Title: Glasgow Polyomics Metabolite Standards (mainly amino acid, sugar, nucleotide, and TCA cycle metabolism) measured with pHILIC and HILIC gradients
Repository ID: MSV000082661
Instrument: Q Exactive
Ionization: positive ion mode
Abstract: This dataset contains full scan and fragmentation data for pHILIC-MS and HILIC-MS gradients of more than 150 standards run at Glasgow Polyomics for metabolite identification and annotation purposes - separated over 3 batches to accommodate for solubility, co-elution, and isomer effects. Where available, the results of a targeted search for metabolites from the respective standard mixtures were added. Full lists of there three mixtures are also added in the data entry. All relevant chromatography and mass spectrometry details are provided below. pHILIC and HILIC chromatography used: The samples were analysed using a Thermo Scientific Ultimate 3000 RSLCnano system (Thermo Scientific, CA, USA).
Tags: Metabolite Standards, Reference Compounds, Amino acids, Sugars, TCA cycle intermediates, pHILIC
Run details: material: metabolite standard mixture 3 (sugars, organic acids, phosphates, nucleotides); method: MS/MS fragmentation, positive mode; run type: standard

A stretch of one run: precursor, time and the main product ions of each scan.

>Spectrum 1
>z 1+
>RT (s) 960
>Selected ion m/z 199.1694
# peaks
53.0026,0.118
55.0546,0.186
69.0700,1.000
83.0856,0.039
111.1169,0.335
END

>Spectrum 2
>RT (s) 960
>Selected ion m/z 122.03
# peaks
56.9651,0.304
58.9953,0.658
63.0067,0.122
64.0145,0.037
65.9937,0.481
76.0216,0.423
79.0543,0.033
81.0170,1.000
86.9900,0.090
88.0232,0.035
105.0005,0.051
END

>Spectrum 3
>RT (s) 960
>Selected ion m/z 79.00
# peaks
61.0109,0.240
62.0187,0.075
62.9901,0.039
63.9979,1.000
END

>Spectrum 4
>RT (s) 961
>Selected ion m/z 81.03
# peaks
63.0067,0.244
64.0145,0.075
64.9859,0.035
65.9937,1.000
END

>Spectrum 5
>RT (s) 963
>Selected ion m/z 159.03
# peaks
61.0109,0.090
61.0399,0.039
63.0067,0.091
63.9980,0.266
65.9937,0.266
72.0445,0.046
79.0213,1.000
81.0171,0.979
98.9842,0.039
END

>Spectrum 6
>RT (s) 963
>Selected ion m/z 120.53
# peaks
61.0109,0.136
62.0187,0.036
63.9980,0.523
79.0213,1.000
80.0246,0.059
END

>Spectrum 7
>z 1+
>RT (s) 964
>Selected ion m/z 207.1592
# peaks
53.0026,0.073
55.0546,0.295
57.0702,0.635
83.0855,0.080
89.0598,1.000
101.0962,0.116
107.0706,0.101
133.0860,0.064
END

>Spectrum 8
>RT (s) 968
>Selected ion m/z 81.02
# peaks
63.0067,0.230
64.0145,0.073
64.9859,0.040
65.9937,1.000
81.0171,0.777
END

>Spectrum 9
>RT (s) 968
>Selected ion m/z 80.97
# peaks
63.0067,0.245
64.0145,0.077
64.9859,0.037
65.9937,1.000
END

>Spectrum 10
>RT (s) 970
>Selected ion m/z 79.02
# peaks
61.0109,0.234
62.0187,0.079
62.9902,0.038
63.9979,1.000
79.0212,0.763
END

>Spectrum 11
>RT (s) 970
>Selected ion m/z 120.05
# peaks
61.0109,0.132
62.0187,0.035
63.9979,0.488
79.0212,1.000
END

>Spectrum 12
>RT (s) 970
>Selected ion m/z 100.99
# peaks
60.0447,1.000
98.9842,0.140
100.9885,0.543
END

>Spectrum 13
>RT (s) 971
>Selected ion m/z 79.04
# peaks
61.0109,0.231
62.0187,0.070
62.9902,0.036
63.9979,1.000
END

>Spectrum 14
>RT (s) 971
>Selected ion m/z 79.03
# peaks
61.0109,0.235
62.0187,0.073
62.9901,0.042
63.9979,1.000
END

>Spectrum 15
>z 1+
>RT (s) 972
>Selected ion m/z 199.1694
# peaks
53.0026,0.116
55.0546,0.184
69.0700,1.000
83.0855,0.036
111.1168,0.341
END

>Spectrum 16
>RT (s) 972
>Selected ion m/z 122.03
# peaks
56.9651,0.322
58.9953,0.337
63.0067,0.141
64.0145,0.043
65.9937,0.492
76.0216,0.217
79.0179,0.031
79.0542,0.031
81.0171,1.000
86.9900,0.046
88.0232,0.047
END

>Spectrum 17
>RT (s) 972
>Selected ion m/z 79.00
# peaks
61.0109,0.235
62.0187,0.074
62.9902,0.039
63.9980,1.000
END

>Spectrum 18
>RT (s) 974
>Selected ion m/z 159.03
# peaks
61.0110,0.086
61.0399,0.034
63.0067,0.080
63.9980,0.293
65.9938,0.266
72.0445,0.043
79.0213,1.000
81.0171,0.913
98.9843,0.052
END

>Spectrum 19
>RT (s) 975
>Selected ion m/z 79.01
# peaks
61.0109,0.237
62.0188,0.074
62.9902,0.039
63.9980,1.000
END

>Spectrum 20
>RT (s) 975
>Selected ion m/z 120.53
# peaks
61.0109,0.135
62.0187,0.041
63.9979,0.522
79.0212,1.000
80.0245,0.060
END

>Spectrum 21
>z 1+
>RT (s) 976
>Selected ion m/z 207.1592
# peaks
53.0025,0.030
55.0546,0.238
57.0702,0.648
83.0855,0.048
89.0597,1.000
101.0960,0.108
107.0702,0.070
133.0858,0.063
END

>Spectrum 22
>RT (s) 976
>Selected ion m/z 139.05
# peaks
61.0109,0.090
61.0399,0.102
63.9980,0.278
79.0212,1.000
END

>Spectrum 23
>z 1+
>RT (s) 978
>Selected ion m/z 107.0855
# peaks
53.0390,0.062
65.0387,0.325
67.0543,0.040
79.0543,0.243
91.0542,1.000
92.0620,0.033
105.0699,0.232
107.0856,0.345
END

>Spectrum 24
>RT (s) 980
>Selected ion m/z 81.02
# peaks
63.0067,0.238
64.0145,0.078
64.9859,0.033
65.9937,1.000
81.0170,0.813
END

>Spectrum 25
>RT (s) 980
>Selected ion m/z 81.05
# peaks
63.0067,0.247
64.0145,0.081
64.9859,0.036
65.9937,1.000
81.0528,0.191
END

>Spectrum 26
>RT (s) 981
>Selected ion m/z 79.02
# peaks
61.0109,0.229
62.0187,0.072
62.9902,0.037
63.9979,1.000
79.0212,0.765
END

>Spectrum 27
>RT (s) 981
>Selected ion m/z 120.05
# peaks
61.0109,0.140
62.0188,0.039
63.9980,0.511
79.0213,1.000
END

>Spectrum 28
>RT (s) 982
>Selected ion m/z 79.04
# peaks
61.0109,0.234
62.0188,0.071
62.9902,0.037
63.9980,1.000
END

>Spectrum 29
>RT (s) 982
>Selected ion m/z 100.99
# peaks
60.0447,1.000
98.9843,0.116
100.9885,0.411
END

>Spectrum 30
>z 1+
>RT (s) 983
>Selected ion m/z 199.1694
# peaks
53.0026,0.114
55.0546,0.196
69.0700,1.000
83.0856,0.036
111.1169,0.307
END

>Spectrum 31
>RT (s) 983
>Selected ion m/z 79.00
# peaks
61.0109,0.225
62.0187,0.069
62.9901,0.033
63.9979,1.000
END

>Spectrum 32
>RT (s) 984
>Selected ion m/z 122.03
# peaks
56.9651,0.377
58.9953,0.183
62.9293,0.031
63.0067,0.129
64.0145,0.030
65.9937,0.440
76.0216,0.124
81.0171,1.000
88.0232,0.049
END

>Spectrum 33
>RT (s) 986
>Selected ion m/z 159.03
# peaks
61.0109,0.083
61.0399,0.035
63.0067,0.084
63.9980,0.239
65.9937,0.208
72.0445,0.045
79.0212,1.000
81.0170,0.880
98.9842,0.055
END

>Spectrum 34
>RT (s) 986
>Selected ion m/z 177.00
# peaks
61.0109,0.101
63.9980,0.326
79.0212,1.000
96.9952,0.055
END

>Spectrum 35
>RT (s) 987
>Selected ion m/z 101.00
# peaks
60.0447,1.000
98.9842,0.127
END

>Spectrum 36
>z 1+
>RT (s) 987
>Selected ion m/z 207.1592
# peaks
53.0025,0.054
55.0546,0.248
57.0702,0.502
83.0855,0.066
89.0597,1.000
101.0962,0.161
107.0703,0.059
130.0864,0.046
133.0859,0.066
151.0968,0.047
END

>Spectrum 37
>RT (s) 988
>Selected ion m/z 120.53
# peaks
61.0109,0.131
62.0187,0.038
63.9980,0.498
79.0212,1.000
80.0246,0.056
END

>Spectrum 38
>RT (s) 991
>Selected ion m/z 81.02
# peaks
63.0067,0.244
64.0145,0.073
64.9859,0.042
65.9937,1.000
81.0170,0.832
END

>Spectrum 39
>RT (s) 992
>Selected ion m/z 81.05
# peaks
63.0067,0.238
64.0145,0.076
64.9859,0.039
65.9937,1.000
81.0529,0.207
END

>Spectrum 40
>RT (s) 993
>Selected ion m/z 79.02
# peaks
61.0109,0.238
62.0187,0.074
62.9902,0.039
63.9980,1.000
79.0212,0.777
END

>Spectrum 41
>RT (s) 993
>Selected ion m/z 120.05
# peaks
61.0109,0.131
62.0187,0.036
63.9980,0.476
79.0212,1.000
END

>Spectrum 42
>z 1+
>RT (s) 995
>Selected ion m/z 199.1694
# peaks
53.0026,0.118
55.0546,0.184
69.0700,1.000
71.0492,0.030
83.0855,0.035
111.1169,0.308
END

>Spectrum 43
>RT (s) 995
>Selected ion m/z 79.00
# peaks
61.0109,0.235
62.0187,0.076
62.9901,0.038
63.9979,1.000
END

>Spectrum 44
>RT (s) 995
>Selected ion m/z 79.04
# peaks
61.0109,0.228
62.0187,0.072
62.9901,0.034
63.9979,1.000
END

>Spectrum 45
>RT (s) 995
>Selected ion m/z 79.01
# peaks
61.0109,0.228
62.0187,0.077
62.9901,0.037
63.9979,1.000
END

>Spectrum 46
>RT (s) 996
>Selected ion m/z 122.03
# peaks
56.9651,0.582
58.9953,0.164
62.9293,0.037
63.0067,0.139
64.0145,0.038
65.9937,0.470
76.0216,0.104
79.0179,0.051
79.0542,0.042
81.0170,1.000
88.0232,0.078
END

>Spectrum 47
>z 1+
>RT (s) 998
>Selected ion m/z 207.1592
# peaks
53.0025,0.066
55.0546,0.275
57.0702,0.652
83.0855,0.053
89.0597,1.000
101.0962,0.143
107.0704,0.081
133.0861,0.066
END

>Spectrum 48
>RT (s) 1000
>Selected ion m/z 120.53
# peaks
61.0109,0.130
62.0187,0.034
63.9979,0.511
79.0212,1.000
80.0245,0.057
END

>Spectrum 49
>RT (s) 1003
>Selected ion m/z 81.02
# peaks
63.0067,0.249
64.0145,0.075
64.9859,0.040
65.9937,1.000
81.0170,0.823
END

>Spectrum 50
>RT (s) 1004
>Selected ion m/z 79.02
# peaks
61.0109,0.232
62.0187,0.073
62.9901,0.039
63.9979,1.000
79.0212,0.782
END

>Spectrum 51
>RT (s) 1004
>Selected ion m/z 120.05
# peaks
61.0109,0.143
62.0187,0.037
63.9979,0.538
79.0212,1.000
END
